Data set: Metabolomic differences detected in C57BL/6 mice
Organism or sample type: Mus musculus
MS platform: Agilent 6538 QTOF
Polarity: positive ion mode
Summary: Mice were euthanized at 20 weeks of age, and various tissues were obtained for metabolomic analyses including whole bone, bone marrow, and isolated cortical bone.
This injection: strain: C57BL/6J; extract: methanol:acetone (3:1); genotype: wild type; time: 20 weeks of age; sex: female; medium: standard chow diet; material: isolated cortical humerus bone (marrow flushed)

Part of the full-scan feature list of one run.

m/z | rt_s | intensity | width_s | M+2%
816.503 | 371 | 7.5e3 | 7 | -
1468.113 | 371 | 6.9e3 | 5 | -
313.165 | 371 | 5.5e3 | 12 | -
767.561 | 371 | 4.5e3 | 10 | -
884.411 | 371 | 4.1e3 | 7 | -
769.046 | 371 | 3.6e3 | 8 | -
825.461 | 371 | 3.4e3 | 7 | -
103.131 | 371 | 3.2e3 | 7 | -
876.497 | 371 | 2.9e3 | 8 | -
857.492 | 371 | 2.9e3 | 8 | -
1491.108 | 371 | 2.0e3 | 5 | -
550.253 | 371 | 1.8e3 | 5 | -
239.234 | 371 | 1.8e3 | 11 | -
903.517 | 371 | 1.6e3 | 12 | -
826.451 | 372 | 8.7e3 | 7 | -
311.162 | 372 | 7.0e3 | 10 | -
395.741 | 372 | 6.4e3 | 10 | -
415.257 | 372 | 5.8e3 | 10 | -
757.037 | 372 | 5.1e3 | 7 | -
872.456 | 372 | 4.9e3 | 8 | 75
397.209 | 372 | 3.4e3 | 8 | -
255.088 | 372 | 3.1e3 | 7 | -
837.536 | 372 | 2.6e3 | 16 | -
386.757 | 372 | 2.4e3 | 7 | -
494.226 | 372 | 2.2e3 | 12 | -
932.415 | 372 | 2.0e3 | 8 | -
930.418 | 372 | 1.9e3 | 11 | -
942.469 | 372 | 1.6e3 | 16 | -
108.080 | 373 | 7.4e3 | 7 | -
387.756 | 373 | 6.0e3 | 8 | -
464.345 | 373 | 5.8e3 | 10 | -
354.185 | 373 | 3.8e3 | 12 | -
450.289 | 373 | 2.7e3 | 7 | -
389.250 | 373 | 2.1e3 | 11 | -
315.156 | 373 | 1.7e3 | 10 | -
945.483 | 373 | 1.4e3 | 11 | -
570.272 | 375 | 9.5e3 | 15 | 23
174.143 | 375 | 5.2e3 | 54 | -
226.152 | 375 | 3.0e3 | 78 | -
438.289 | 375 | 1.8e3 | 14 | -
943.466 | 375 | 1.7e3 | 15 | -
935.547 | 375 | 1.5e3 | 19 | -
629.540 | 376 | 1.7e3 | 19 | -
818.581 | 376 | 1.5e3 | 11 | -
971.506 | 376 | 1.5e3 | 7 | -
546.279 | 377 | 8.7e3 | 8 | -
881.603 | 377 | 5.5e3 | 7 | 43
441.806 | 377 | 4.6e3 | 7 | -
548.288 | 377 | 4.3e3 | 23 | -
879.586 | 377 | 2.3e3 | 19 | -
440.797 | 377 | 2.1e3 | 14 | -
341.299 | 377 | 2.0e3 | 19 | -
1053.590 | 377 | 1.9e3 | 8 | -
498.278 | 377 | 1.8e3 | 33 | -
236.038 | 377 | 1.5e3 | 12 | -
108.077 | 379 | 7.6e3 | 82 | -
535.811 | 379 | 7.1e3 | 10 | -
875.554 | 379 | 5.3e3 | 8 | -
549.828 | 379 | 3.4e3 | 7 | -
524.289 | 379 | 2.3e3 | 22 | -
878.557 | 379 | 2.0e3 | 5 | -
458.280 | 379 | 1.8e3 | 11 | -
899.557 | 379 | 1.7e3 | 11 | -
450.784 | 379 | 1.7e3 | 10 | -
934.543 | 379 | 1.6e3 | 12 | -
943.481 | 379 | 1.4e3 | 12 | -
947.496 | 379 | 1.4e3 | 14 | -
420.297 | 380 | 9.2e3 | 7 | -
790.547 | 380 | 5.2e3 | 11 | 86
126.089 | 380 | 4.5e3 | 30 | -
852.535 | 380 | 3.1e3 | 7 | -
440.301 | 380 | 2.9e3 | 16 | -
592.256 | 380 | 2.6e3 | 25 | -
123.962 | 380 | 2.2e3 | 16 | -
112.895 | 380 | 2.1e3 | 18 | -
457.275 | 380 | 2.0e3 | 8 | -
813.534 | 380 | 1.9e3 | 10 | -
925.514 | 380 | 1.8e3 | 16 | -
116.970 | 380 | 1.4e3 | 14 | -
169.983 | 381 | 2.9e3 | 20 | -
444.265 | 381 | 2.6e3 | 11 | -
579.528 | 381 | 2.0e3 | 15 | -
752.547 | 381 | 1.6e3 | 11 | -
724.525 | 381 | 1.6e3 | 10 | -
603.532 | 381 | 1.4e3 | 18 | -
118.086 | 383 | 8.5e3 | 22 | -
113.939 | 383 | 4.1e3 | 14 | -
443.261 | 383 | 2.5e3 | 10 | -
413.275 | 383 | 2.3e3 | 8 | -
851.552 | 383 | 2.1e3 | 12 | -
129.933 | 383 | 1.8e3 | 19 | -
825.541 | 384 | 3.3e3 | 7 | -
482.314 | 384 | 1.9e3 | 27 | -
132.928 | 384 | 1.5e3 | 27 | -
426.279 | 386 | 3.1e3 | 12 | -
103.127 | 386 | 3.0e3 | 18 | -
256.818 | 386 | 1.9e3 | 16 | -
225.985 | 386 | 1.8e3 | 19 | -
676.447 | 386 | 1.6e3 | 7 | -
522.276 | 386 | 1.6e3 | 8 | -
666.426 | 387 | 3.3e3 | 5 | -
107.965 | 387 | 3.1e3 | 16 | -
240.241 | 387 | 1.9e3 | 29 | -
737.529 | 387 | 1.5e3 | 5 | -
621.295 | 387 | 1.4e3 | 8 | -
252.075 | 388 | 9.3e3 | 8 | -
284.009 | 388 | 4.1e3 | 8 | -
286.011 | 388 | 3.4e3 | 8 | -
603.284 | 388 | 3.2e3 | 22 | -
187.102 | 388 | 2.8e3 | 5 | -
343.971 | 388 | 2.5e3 | 5 | -
112.046 | 388 | 2.2e3 | 38 | -
332.015 | 388 | 2.1e3 | 7 | -
341.967 | 388 | 2.0e3 | 7 | -
667.280 | 388 | 1.9e3 | 19 | -
268.046 | 388 | 1.9e3 | 5 | -
146.018 | 388 | 1.9e3 | 15 | -
279.927 | 388 | 1.5e3 | 15 | -
422.811 | 388 | 1.4e3 | 11 | -
172.130 | 388 | 1.4e3 | 18 | -
210.013 | 390 | 9.2e3 | 15 | -
650.435 | 390 | 7.0e3 | 7 | -
643.279 | 390 | 3.9e3 | 19 | -
217.103 | 390 | 3.5e3 | 37 | -
164.925 | 390 | 2.2e3 | 34 | -
571.843 | 391 | 2.5e3 | 7 | -
460.262 | 391 | 2.3e3 | 35 | -
188.031 | 391 | 2.2e3 | 15 | -
885.607 | 391 | 1.9e3 | 8 | -
791.682 | 391 | 1.4e3 | 8 | -
568.289 | 392 | 5.9e3 | 7 | -
557.825 | 392 | 5.2e3 | 10 | -
829.703 | 392 | 4.4e3 | 11 | -
456.822 | 392 | 3.8e3 | 10 | -
623.308 | 392 | 2.5e3 | 25 | -
883.608 | 392 | 2.2e3 | 7 | -
645.292 | 392 | 1.6e3 | 10 | -
903.565 | 394 | 6.0e3 | 8 | -
905.578 | 394 | 5.9e3 | 11 | 66
425.296 | 394 | 5.7e3 | 10 | -
851.636 | 394 | 5.0e3 | 11 | -
149.025 | 394 | 5.0e3 | 22 | -
895.627 | 394 | 4.2e3 | 11 | -
827.691 | 394 | 3.5e3 | 11 | -
853.648 | 394 | 3.2e3 | 11 | -
920.630 | 394 | 2.7e3 | 10 | -
648.618 | 394 | 2.6e3 | 40 | -
610.360 | 394 | 2.5e3 | 8 | -
953.580 | 394 | 2.4e3 | 7 | -
419.328 | 394 | 2.2e3 | 11 | -
954.597 | 394 | 1.8e3 | 8 | -
967.537 | 394 | 1.8e3 | 8 | -
966.538 | 394 | 1.8e3 | 8 | -
922.648 | 394 | 1.7e3 | 7 | -
356.289 | 394 | 1.7e3 | 8 | -
161.106 | 394 | 1.6e3 | 8 | -
632.624 | 394 | 1.4e3 | 20 | -
978.594 | 394 | 1.4e3 | 5 | -
799.657 | 395 | 9.7e3 | 8 | -
118.082 | 395 | 6.8e3 | 15 | -
865.647 | 395 | 6.3e3 | 7 | -
893.609 | 395 | 6.3e3 | 8 | -
268.143 | 395 | 6.1e3 | 8 | -
823.654 | 395 | 5.4e3 | 10 | -
397.326 | 395 | 5.4e3 | 8 | -
392.337 | 395 | 4.7e3 | 7 | -
418.324 | 395 | 4.7e3 | 10 | -
841.133 | 395 | 4.1e3 | 5 | -
298.118 | 395 | 3.9e3 | 10 | -
254.128 | 395 | 3.8e3 | 11 | -
687.537 | 395 | 3.7e3 | 7 | -
842.141 | 395 | 3.6e3 | 5 | -
455.819 | 395 | 3.5e3 | 10 | -
891.597 | 395 | 3.1e3 | 10 | -
715.566 | 395 | 3.1e3 | 10 | -
901.554 | 395 | 2.9e3 | 11 | -
1021.485 | 395 | 2.2e3 | 7 | -
961.526 | 395 | 2.2e3 | 10 | 88
951.569 | 395 | 2.2e3 | 7 | -
630.614 | 395 | 2.1e3 | 14 | -
840.128 | 395 | 2.1e3 | 5 | -
915.607 | 395 | 1.9e3 | 8 | -
429.300 | 395 | 1.9e3 | 8 | -
195.053 | 395 | 1.9e3 | 10 | -
673.520 | 395 | 1.8e3 | 5 | -
918.615 | 395 | 1.8e3 | 8 | -
965.532 | 395 | 1.7e3 | 10 | -
480.247 | 395 | 1.5e3 | 5 | -
300.169 | 396 | 9.3e3 | 8 | -
783.629 | 396 | 5.5e3 | 5 | -
312.132 | 396 | 4.6e3 | 8 | -
424.292 | 396 | 4.1e3 | 10 | -
442.808 | 396 | 3.6e3 | 7 | -
406.334 | 396 | 3.6e3 | 7 | -
428.299 | 396 | 3.5e3 | 10 | -
412.286 | 396 | 3.1e3 | 7 | -
423.290 | 396 | 2.6e3 | 7 | -
798.930 | 396 | 2.2e3 | 14 | -
849.617 | 396 | 2.2e3 | 8 | -
650.639 | 396 | 2.1e3 | 29 | -
869.603 | 396 | 2.0e3 | 5 | -
879.554 | 396 | 2.0e3 | 12 | -
424.787 | 396 | 1.8e3 | 10 | -
209.072 | 396 | 1.7e3 | 8 | -
771.468 | 396 | 1.6e3 | 5 | -
366.137 | 398 | 8.5e3 | 11 | -
773.643 | 398 | 6.6e3 | 7 | -
421.289 | 398 | 6.5e3 | 11 | -
422.296 | 398 | 4.8e3 | 8 | -
467.355 | 398 | 4.7e3 | 8 | -
421.796 | 398 | 3.6e3 | 10 | -
441.806 | 398 | 3.0e3 | 14 | -
757.612 | 398 | 2.7e3 | 7 | -
241.152 | 398 | 1.9e3 | 8 | -
107.070 | 398 | 1.8e3 | 34 | -
108.910 | 398 | 1.8e3 | 30 | -
337.097 | 398 | 1.7e3 | 18 | -
797.927 | 398 | 1.7e3 | 7 | -
368.157 | 398 | 1.5e3 | 5 | -
781.615 | 399 | 8.8e3 | 7 | -
147.087 | 399 | 6.6e3 | 53 | -
729.579 | 399 | 6.1e3 | 11 | -
806.566 | 399 | 3.2e3 | 16 | -
198.125 | 399 | 3.0e3 | 20 | -
622.396 | 399 | 2.7e3 | 15 | -
359.144 | 399 | 2.6e3 | 11 | -
909.536 | 399 | 1.9e3 | 20 | -
357.800 | 401 | 9.9e3 | 5 | -
394.261 | 401 | 8.1e3 | 5 | -
393.261 | 401 | 8.0e3 | 7 | -
139.121 | 401 | 6.3e3 | 68 | -
454.839 | 401 | 5.5e3 | 5 | -
906.672 | 401 | 5.2e3 | 5 | -
314.150 | 401 | 4.7e3 | 11 | -
413.777 | 401 | 4.1e3 | 7 | -
414.775 | 401 | 3.5e3 | 5 | -
705.693 | 401 | 2.9e3 | 10 | -
465.342 | 401 | 2.4e3 | 10 | -
788.085 | 401 | 2.2e3 | 8 | -
377.288 | 401 | 2.1e3 | 8 | -
430.302 | 401 | 1.8e3 | 11 | -
752.556 | 401 | 1.8e3 | 33 | -
701.551 | 402 | 1.0e4 | 7 | -
502.494 | 402 | 8.2e3 | 8 | -
265.269 | 402 | 6.8e3 | 8 | -
447.327 | 402 | 5.2e3 | 11 | -
744.545 | 402 | 4.9e3 | 4 | -
401.762 | 402 | 4.8e3 | 8 | -
718.583 | 402 | 4.7e3 | 10 | -
369.245 | 402 | 3.2e3 | 8 | -
158.127 | 402 | 2.7e3 | 15 | -
256.261 | 402 | 2.6e3 | 11 | -
382.249 | 402 | 2.6e3 | 8 | -
221.030 | 402 | 2.6e3 | 15 | -
601.329 | 402 | 2.5e3 | 16 | -
354.263 | 402 | 2.2e3 | 5 | -
739.561 | 402 | 2.1e3 | 7 | -
844.492 | 402 | 2.1e3 | 7 | -
354.768 | 402 | 1.7e3 | 5 | -
861.520 | 402 | 1.6e3 | 5 | -
244.072 | 402 | 1.5e3 | 12 | -
793.464 | 403 | 9.9e3 | 7 | 79
308.102 | 403 | 7.5e3 | 15 | -
183.057 | 403 | 7.4e3 | 10 | -
731.027 | 403 | 5.9e3 | 5 | -
401.260 | 403 | 5.8e3 | 10 | -
579.838 | 403 | 5.3e3 | 7 | -
372.238 | 403 | 5.1e3 | 8 | -
747.594 | 403 | 4.0e3 | 11 | -
761.580 | 403 | 3.1e3 | 14 | -
378.248 | 403 | 3.0e3 | 5 | -
243.133 | 403 | 2.7e3 | 8 | -
851.422 | 403 | 2.6e3 | 8 | -
452.831 | 403 | 2.4e3 | 8 | -
378.748 | 403 | 2.4e3 | 8 | -
239.234 | 403 | 2.4e3 | 14 | -
841.467 | 403 | 2.3e3 | 7 | -
493.244 | 403 | 2.2e3 | 5 | -
821.489 | 403 | 2.1e3 | 10 | -
246.087 | 403 | 2.0e3 | 19 | -
724.525 | 403 | 1.6e3 | 10 | -
324.072 | 403 | 1.5e3 | 5 | -
278.074 | 405 | 1.0e4 | 22 | -
363.268 | 405 | 6.2e3 | 7 | -
109.073 | 405 | 3.1e3 | 30 | -
608.386 | 405 | 3.1e3 | 8 | -
200.083 | 405 | 3.0e3 | 14 | -
143.024 | 405 | 2.3e3 | 22 | -
479.325 | 405 | 1.6e3 | 15 | -
232.106 | 405 | 1.6e3 | 7 | -
331.996 | 405 | 1.4e3 | 14 | -
721.579 | 406 | 5.6e3 | 18 | -
594.365 | 406 | 3.9e3 | 8 | -
675.534 | 406 | 3.2e3 | 5 | -
225.128 | 406 | 3.1e3 | 18 | -
101.114 | 406 | 2.2e3 | 95 | -
768.544 | 406 | 1.8e3 | 15 | -
149.940 | 406 | 1.6e3 | 18 | -
910.542 | 406 | 1.5e3 | 15 | -
289.119 | 406 | 1.5e3 | 10 | -
161.106 | 406 | 1.4e3 | 8 | -
276.094 | 407 | 7.1e3 | 12 | -
120.078 | 407 | 6.0e3 | 129 | -
581.354 | 407 | 2.7e3 | 7 | -
104.954 | 407 | 2.2e3 | 57 | -
792.543 | 407 | 2.2e3 | 56 | -
202.096 | 407 | 1.9e3 | 20 | -
160.947 | 407 | 1.4e3 | 10 | -
419.328 | 407 | 1.4e3 | 7 | -
126.961 | 409 | 9.4e3 | 22 | -
111.940 | 409 | 6.2e3 | 14 | -
101.962 | 409 | 5.8e3 | 42 | -
217.103 | 409 | 5.4e3 | 105 | -
106.062 | 409 | 2.2e3 | 26 | -
589.305 | 409 | 1.7e3 | 8 | -
274.115 | 409 | 1.7e3 | 7 | -
118.907 | 410 | 9.3e3 | 49 | -
506.353 | 410 | 4.5e3 | 14 | -
318.108 | 410 | 3.6e3 | 12 | -
112.954 | 410 | 3.4e3 | 33 | -
110.941 | 410 | 2.9e3 | 25 | -
129.933 | 410 | 1.9e3 | 16 | -
111.943 | 411 | 7.5e3 | 72 | -
837.676 | 411 | 4.5e3 | 5 | -
126.089 | 411 | 2.7e3 | 10 | -
219.080 | 411 | 1.8e3 | 8 | -
103.131 | 411 | 1.7e3 | 10 | -
502.323 | 413 | 7.6e3 | 7 | -
204.148 | 413 | 2.6e3 | 31 | -
504.336 | 413 | 2.0e3 | 11 | -
340.124 | 414 | 3.2e3 | 15 | -
275.043 | 414 | 2.3e3 | 7 | -
237.065 | 414 | 1.8e3 | 5 | -
658.228 | 416 | 1.0e4 | 8 | 63
362.109 | 416 | 9.4e3 | 10 | -
648.273 | 416 | 7.1e3 | 8 | 47
312.630 | 416 | 7.1e3 | 8 | -
295.655 | 416 | 6.9e3 | 7 | -
587.306 | 416 | 6.7e3 | 5 | -
383.161 | 416 | 5.9e3 | 7 | -
303.122 | 416 | 4.9e3 | 10 | -
296.151 | 416 | 4.5e3 | 11 | -
675.290 | 416 | 4.3e3 | 10 | -
115.960 | 416 | 3.6e3 | 37 | -
186.105 | 416 | 3.6e3 | 16 | -
1285.516 | 416 | 3.3e3 | 5 | -
664.256 | 416 | 3.2e3 | 8 | -
305.154 | 416 | 3.0e3 | 89 | -
663.252 | 416 | 2.9e3 | 10 | -
642.256 | 416 | 2.7e3 | 8 | -
258.107 | 416 | 2.7e3 | 8 | -
716.190 | 416 | 2.6e3 | 7 | -
103.127 | 416 | 2.3e3 | 16 | -
706.229 | 416 | 1.7e3 | 12 | -
1091.687 | 417 | 9.9e3 | 5 | -
1113.675 | 417 | 8.5e3 | 5 | -
291.644 | 417 | 7.4e3 | 5 | -
1111.657 | 417 | 6.8e3 | 5 | -
614.259 | 417 | 6.3e3 | 7 | 54
1089.675 | 417 | 5.8e3 | 7 | -
612.312 | 417 | 5.7e3 | 10 | -
601.850 | 417 | 5.5e3 | 7 | -
584.301 | 417 | 5.0e3 | 7 | -
565.324 | 417 | 5.0e3 | 7 | -
626.281 | 417 | 3.8e3 | 12 | -
1133.639 | 417 | 3.7e3 | 5 | -
299.627 | 417 | 3.4e3 | 5 | -
367.190 | 417 | 2.4e3 | 5 | -
178.916 | 417 | 2.0e3 | 15 | -
245.013 | 417 | 2.0e3 | 26 | -
631.321 | 417 | 2.0e3 | 7 | -
289.646 | 418 | 6.6e3 | 10 | -
561.305 | 418 | 5.5e3 | 10 | -
280.073 | 418 | 5.4e3 | 14 | -
1067.690 | 418 | 5.0e3 | 5 | -
252.954 | 418 | 4.6e3 | 19 | -
267.261 | 418 | 4.3e3 | 8 | -
598.255 | 418 | 4.1e3 | 8 | -
1065.674 | 418 | 3.8e3 | 7 | -
280.649 | 420 | 1.0e4 | 7 | -
126.965 | 420 | 8.9e3 | 14 | -
560.300 | 420 | 8.8e3 | 7 | -
1041.675 | 420 | 6.7e3 | 7 | -
532.331 | 420 | 6.3e3 | 5 | -
1019.695 | 420 | 5.0e3 | 8 | -
559.296 | 420 | 5.0e3 | 12 | -
1063.659 | 420 | 4.9e3 | 10 | -
288.635 | 420 | 4.5e3 | 5 | -
315.026 | 420 | 2.4e3 | 16 | -
1169.541 | 420 | 1.4e3 | 5 | -
279.642 | 421 | 1.0e4 | 10 | -
576.275 | 421 | 1.0e4 | 7 | 43
536.294 | 421 | 9.9e3 | 5 | -
237.987 | 421 | 9.0e3 | 14 | -
1037.642 | 421 | 8.8e3 | 5 | -
316.021 | 421 | 8.2e3 | 10 | -
1039.659 | 421 | 7.5e3 | 7 | -
588.225 | 421 | 7.3e3 | 5 | -
558.285 | 421 | 6.6e3 | 8 | -
527.304 | 421 | 6.3e3 | 5 | -
